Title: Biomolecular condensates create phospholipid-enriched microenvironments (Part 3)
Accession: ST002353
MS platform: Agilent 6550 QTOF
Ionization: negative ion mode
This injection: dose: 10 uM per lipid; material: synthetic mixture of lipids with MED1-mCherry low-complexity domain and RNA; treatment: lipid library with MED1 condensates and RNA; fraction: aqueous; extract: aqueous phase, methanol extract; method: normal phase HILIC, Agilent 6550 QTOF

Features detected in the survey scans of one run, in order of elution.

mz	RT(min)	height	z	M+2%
123.043	8.99	7.2e3	-	-
415.017	8.99	6.6e3	-	-
337.898	8.99	6.5e3	-	-
489.020	8.99	6.4e3	-	-
483.022	8.99	6.0e3	-	-
434.024	8.99	5.8e3	-	-
185.056	9.01	2.7e4	-	-
215.058	9.01	1.7e4	-	-
266.025	9.01	9.5e3	-	-
305.011	9.01	9.1e3	-	-
435.008	9.01	7.8e3	-	-
265.007	9.01	6.9e3	-	-
365.012	9.01	5.9e3	-	-
317.029	9.03	1.2e4	-	-
487.019	9.03	7.0e3	-	-
342.014	9.04	2.1e4	-	-
392.015	9.04	1.6e4	-	-
703.009	9.04	1.2e4	-	-
272.923	9.04	1.2e4	-	-
374.017	9.04	1.2e4	-	-
374.897	9.04	1.0e4	-	-
141.067	9.04	9.5e3	-	-
323.071	9.04	8.4e3	-	-
439.016	9.04	7.4e3	-	-
339.014	9.04	7.1e3	-	-
420.006	9.06	1.1e4	-	-
393.013	9.06	9.7e3	-	-
166.016	9.06	9.7e3	-	-
405.016	9.06	8.7e3	-	-
204.992	9.06	7.3e3	-	-
192.911	9.06	7.2e3	-	-
296.923	9.06	7.2e3	-	-
397.011	9.06	5.5e3	-	-
195.906	9.08	2.2e4	-	-
266.931	9.08	1.9e4	-	-
156.928	9.08	1.4e4	-	-
370.004	9.08	1.2e4	-	-
370.057	9.08	1.1e4	-	-
705.013	9.08	9.3e3	-	-
413.020	9.08	9.0e3	-	-
